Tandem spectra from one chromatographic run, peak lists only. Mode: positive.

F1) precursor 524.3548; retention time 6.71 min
95.0890: 94
98.9842: 55
107.0524: 76
107.9645: 59
125.0001: 119
153.0586: 53
177.1225: 59
184.0748: 1000
185.0793: 131
186.0847: 81
197.1191: 59
204.1066: 69
209.1297: 56
299.1222: 55
341.2956: 59
357.1415: 66
371.1964: 74
419.1912: 58
423.3575: 75
463.3316: 59
505.6768: 56
522.3843: 55

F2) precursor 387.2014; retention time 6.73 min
104.9665: 106
117.0288: 151
128.9614: 126
163.0808: 146
164.0837: 146
188.1428: 149
210.9151: 101
239.0536: 104
241.2680: 119
246.0301: 109
267.2654: 111
287.1192: 99
289.8877: 192
298.8642: 136
299.1274: 346
304.2762: 131
315.3449: 182
324.3275: 1000
325.1527: 101
325.3330: 437
331.2276: 151
367.2043: 136

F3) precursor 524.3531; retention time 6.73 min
183.0647: 84
184.0741: 1000
185.0807: 136
201.0108: 87
213.1116: 79
238.9674: 95
239.1059: 88
251.1256: 87
255.0451: 102
258.1085: 116
258.1949: 79
293.1292: 112
345.1377: 81
369.8404: 90
387.2086: 84
431.3182: 87
436.3154: 79
481.3016: 82
481.3933: 88
506.3798: 105
521.3187: 95
521.3738: 81

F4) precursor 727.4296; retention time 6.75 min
192.9502: 951
215.1121: 885
270.9807: 918
300.9148: 786
317.0719: 705
365.1213: 819
367.2082: 803
371.1773: 803
385.2023: 885
387.1499: 721
398.2314: 967
448.7971: 754
499.3154: 984
509.2455: 803
544.7986: 836
552.4105: 951
561.8474: 967
567.3991: 705
578.0818: 771
580.7357: 786
630.8237: 852
689.0715: 1000

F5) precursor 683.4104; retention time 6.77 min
135.0015: 592
141.9802: 645
175.1495: 684
249.1489: 592
305.2559: 645
310.9182: 737
333.1717: 710
334.1932: 763
335.1400: 631
350.1357: 605
373.2336: 934
373.2813: 1000
374.2333: 658
391.2093: 855
391.4140: 684
393.8984: 605
397.2391: 605
412.1071: 618
462.8690: 697
547.6216: 816
568.8267: 631
584.8673: 605

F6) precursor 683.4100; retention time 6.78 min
154.1337: 687
245.1407: 642
271.3209: 791
275.1533: 701
291.2338: 836
294.9406: 761
308.2214: 672
335.1283: 747
335.1866: 776
336.1309: 657
340.1234: 955
373.2284: 1000
374.2463: 627
392.2248: 941
403.2103: 657
471.1642: 791
488.2958: 761
555.3365: 657
606.9061: 657
625.1619: 672
681.4554: 910
681.5004: 851

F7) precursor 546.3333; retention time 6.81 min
97.0649: 67
104.1072: 344
105.1100: 84
146.9827: 249
157.0480: 92
195.1011: 75
205.1567: 82
252.1638: 83
269.1749: 90
301.1248: 123
338.1152: 74
341.3035: 215
364.2807: 72
373.2154: 99
417.2371: 79
443.2498: 118
461.2983: 80
487.2798: 1000
488.2844: 266
494.0455: 99
517.3469: 90
544.3518: 70

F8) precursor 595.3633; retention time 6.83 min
129.0607: 877
132.1081: 740
165.0843: 863
169.0896: 726
184.0729: 712
207.1083: 890
240.0327: 685
240.9308: 740
248.1757: 808
302.9546: 931
309.1972: 671
331.1040: 671
380.3659: 959
445.8752: 685
451.8878: 808
457.7746: 808
460.8553: 781
496.1002: 712
497.1513: 685
505.2153: 740
515.7775: 726
593.3292: 1000

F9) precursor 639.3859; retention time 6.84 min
123.0395: 688
135.0060: 766
137.1324: 734
158.9668: 703
163.0704: 813
167.0642: 844
167.0951: 797
184.0795: 922
200.9484: 703
203.1464: 688
205.1910: 719
270.3084: 797
277.0583: 750
335.2050: 907
361.1728: 734
363.3318: 734
441.3024: 922
448.8344: 1000
498.2702: 813
513.3127: 922
530.1448: 922
554.2822: 719

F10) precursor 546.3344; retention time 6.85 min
104.1088: 323
107.9685: 184
146.9848: 339
163.1034: 187
181.0853: 177
184.0871: 190
191.1793: 190
289.2116: 171
309.1971: 171
310.9248: 206
341.2988: 266
353.7192: 177
394.2258: 177
443.2527: 294
453.3442: 171
461.2691: 351
461.4523: 168
479.2902: 180
487.2789: 1000
488.2770: 218
489.3156: 225
503.1374: 177

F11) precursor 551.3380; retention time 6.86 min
137.0555: 155
152.0506: 131
181.0880: 163
184.0745: 1000
185.0137: 192
212.0145: 163
240.1098: 136
253.1445: 147
257.1052: 133
315.0511: 139
317.1422: 155
318.2596: 152
364.2808: 144
368.8645: 136
394.2772: 139
461.2796: 280
461.3326: 171
465.2522: 165
493.3638: 133
514.2057: 165
548.3710: 139
549.4111: 157

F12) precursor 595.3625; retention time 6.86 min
120.9885: 656
123.0770: 634
136.0834: 600
203.1833: 578
225.1175: 589
236.1390: 533
303.1208: 956
306.9825: 644
309.1727: 755
350.1911: 522
371.2015: 522
378.2651: 755
381.3018: 667
390.8192: 711
393.8860: 500
397.2386: 578
408.2775: 644
439.3396: 600
448.8006: 500
531.9471: 544
573.3154: 500
593.4309: 1000

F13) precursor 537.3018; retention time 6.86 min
109.0964: 151
123.1168: 141
151.1121: 124
165.1661: 199
172.1126: 167
188.9241: 149
207.1026: 124
235.0637: 124
245.0473: 139
249.8999: 124
266.2606: 167
291.2270: 136
291.2633: 247
291.9170: 157
319.1371: 126
340.1602: 141
365.3076: 1000
366.3224: 280
430.8299: 129
456.1834: 131
490.2575: 126
535.4044: 149

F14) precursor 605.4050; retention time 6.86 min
104.1057: 137
119.0872: 168
135.0568: 185
184.0737: 1000
185.0760: 165
191.1462: 148
193.0826: 148
256.9041: 145
277.1591: 174
293.2173: 140
304.0814: 165
324.7504: 157
359.2502: 148
373.2347: 154
407.2447: 142
416.9810: 225
437.3521: 151
450.8477: 179
460.8369: 140
491.2583: 148
503.2401: 151
590.0953: 137

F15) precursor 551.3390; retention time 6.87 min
107.9727: 330
113.0923: 335
124.9988: 312
153.0585: 284
184.0742: 1000
185.0788: 267
195.0984: 318
235.9037: 330
266.9919: 278
270.3223: 256
307.2059: 295
324.1555: 295
330.9158: 392
334.2039: 688
350.8545: 256
363.3017: 284
365.3111: 352
469.9042: 341
475.2688: 261
486.1859: 278
531.3600: 381
549.4111: 273

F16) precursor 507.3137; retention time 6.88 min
216.0967: 830
217.1218: 861
240.9124: 923
249.1833: 769
255.1084: 892
258.9402: 754
277.1876: 953
280.1210: 784
284.8842: 769
335.2234: 907
343.0147: 846
344.2247: 754
359.2203: 923
375.1597: 784
381.2010: 1000
382.1847: 877
389.2630: 769
390.0330: 923
419.2927: 846
441.3026: 846
449.3238: 846
505.3403: 923

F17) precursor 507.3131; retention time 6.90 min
104.1036: 662
123.0395: 1000
124.0504: 765
166.0548: 824
200.0973: 720
205.1539: 662
221.0778: 662
231.0503: 750
235.1735: 765
254.0699: 750
285.0418: 662
319.2153: 662
353.1655: 677
377.2864: 706
417.2451: 868
420.8220: 662
430.8216: 720
447.2747: 941
449.3656: 779
459.3129: 706
487.2305: 662
505.2331: 662

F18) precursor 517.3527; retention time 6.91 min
104.1078: 982
132.1012: 1000
133.1050: 527
158.9643: 409
209.0805: 445
212.0985: 427
243.0638: 500
262.9843: 400
293.1389: 409
307.9176: 500
343.1877: 482
347.2514: 400
347.8784: 436
348.1346: 455
361.2370: 391
365.2347: 600
373.2231: 409
377.1975: 445
418.2173: 582
426.8323: 536
472.1541: 473
515.3029: 391

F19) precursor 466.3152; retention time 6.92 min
142.0249: 91
145.0987: 41
155.0113: 139
158.9617: 51
160.1206: 44
179.1862: 51
180.0477: 46
188.0169: 46
202.7664: 53
277.9002: 54
285.3409: 53
294.1176: 60
294.3149: 1000
295.3177: 144
296.3207: 73
312.3249: 344
313.3285: 101
357.1710: 45
448.3248: 68
449.3132: 41
463.2983: 86
464.3094: 223

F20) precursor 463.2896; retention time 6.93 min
98.9860: 44
142.0227: 34
155.0121: 66
294.3162: 1000
295.3208: 94
312.3288: 250
392.2902: 53
448.3249: 41

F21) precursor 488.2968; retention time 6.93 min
104.1097: 48
120.9663: 145
137.1394: 60
145.9998: 78
173.1035: 48
176.9931: 716
177.9966: 159
195.0032: 137
210.9725: 58
235.1338: 51
253.0874: 47
277.1973: 49
283.0729: 51
359.2162: 50
365.3121: 222
371.2456: 55
396.2593: 54
401.1749: 52
427.2596: 80
445.2701: 1000
446.2719: 345
447.2688: 69

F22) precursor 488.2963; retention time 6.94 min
120.9655: 96
123.0837: 51
125.0588: 41
127.0721: 40
136.9298: 42
145.9978: 210
176.9935: 730
195.0033: 93
314.6911: 48
348.2982: 74
365.3029: 51
366.2207: 44
366.2990: 81
367.3146: 50
376.1665: 44
427.2558: 58
428.2656: 52
445.2702: 1000
446.2764: 243
446.4724: 43
447.2779: 54
471.3094: 71

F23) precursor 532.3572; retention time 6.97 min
104.1083: 282
106.9556: 57
146.9828: 76
172.1466: 46
181.0800: 44
184.0730: 48
207.9742: 44
262.9329: 42
290.3212: 51
312.3337: 42
357.2841: 52
401.2509: 43
433.3245: 49
460.3117: 41
472.0204: 58
473.3003: 1000
474.3050: 166
488.3208: 43
514.3233: 53
529.2747: 41
529.4029: 43
530.2808: 46

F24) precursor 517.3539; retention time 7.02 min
140.0659: 968
158.9695: 820
191.0667: 689
194.9901: 721
234.9786: 607
255.1562: 705
258.8924: 836
260.0657: 869
278.1761: 934
288.9666: 1000
307.1607: 541
320.1765: 640
340.1607: 640
341.1745: 754
373.2467: 672
387.2242: 689
406.2378: 721
437.1903: 705
459.3391: 623
473.3145: 738
501.1713: 721
515.3352: 623

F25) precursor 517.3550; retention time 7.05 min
139.0735: 719
151.1488: 797
184.0701: 562
205.0598: 734
233.0815: 734
237.0879: 1000
243.0916: 672
262.9230: 562
276.9389: 625
284.9175: 797
297.2419: 640
319.2188: 938
357.1935: 719
359.2577: 844
387.2118: 687
405.3099: 719
431.3504: 578
432.9349: 984
433.2413: 531
459.1721: 672
472.2983: 703
515.3525: 781

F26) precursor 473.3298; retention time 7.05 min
106.0621: 617
135.0013: 603
139.0712: 918
142.9539: 630
163.0805: 603
173.0197: 795
176.0723: 685
223.0592: 1000
272.8869: 562
279.1224: 712
292.8970: 603
340.1381: 603
341.2474: 630
342.9149: 699
361.1537: 877
371.2456: 575
405.2230: 836
407.2727: 644
416.7411: 644
429.1708: 575
456.3151: 603
471.2809: 589

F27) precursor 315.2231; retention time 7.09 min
91.0514: 214
105.0698: 741
113.0988: 185
117.0712: 595
119.0878: 411
131.0858: 1000
133.1005: 586
135.0822: 185
145.1007: 869
147.0831: 214
148.1201: 202
156.0943: 190
159.1162: 405
171.1169: 536
173.1324: 211
175.1466: 205
185.1345: 357
195.1189: 196
209.1367: 182
211.1633: 185
225.1682: 223
284.2260: 235

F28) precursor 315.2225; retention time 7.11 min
91.0584: 201
105.0699: 396
117.0712: 635
119.0864: 359
121.0978: 201
129.0682: 322
131.0861: 783
133.1017: 1000
135.1178: 337
143.0881: 291
145.1014: 310
151.1146: 356
155.0903: 390
157.0997: 211
159.1166: 845
171.1146: 201
173.1364: 474
183.1233: 245
199.1117: 254
199.1470: 310
222.1403: 248
223.1511: 300

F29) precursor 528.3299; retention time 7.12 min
106.0653: 888
107.0729: 220
124.0773: 1000
126.0757: 215
159.1124: 215
184.0756: 254
197.0780: 233
204.0497: 263
231.1049: 241
243.0856: 246
260.0699: 349
260.1039: 233
260.2452: 241
261.0728: 263
319.1195: 220
372.8889: 272
423.0419: 220
462.1025: 211
475.8025: 237
483.1758: 241
513.3533: 228
525.3582: 272

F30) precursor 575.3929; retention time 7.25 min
139.0386: 710
189.0913: 754
191.0641: 797
226.9580: 1000
233.1549: 652
236.9199: 739
243.9338: 797
286.1792: 696
317.1889: 637
331.2494: 826
332.2462: 652
333.2155: 869
334.2043: 681
389.3027: 710
390.2961: 710
393.3459: 840
395.8760: 696
429.3243: 623
558.3481: 884
564.7950: 899
573.3594: 811
573.4547: 754

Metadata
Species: Acropora yongei
Mass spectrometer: maXis
Run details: material: coral tissue extract; extract: 70% methanol; method: C18 UPLC, positive ESI, maXis Q-TOF
Dataset: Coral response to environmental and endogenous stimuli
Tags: coral, bleaching, growth, ontogeny
MassIVE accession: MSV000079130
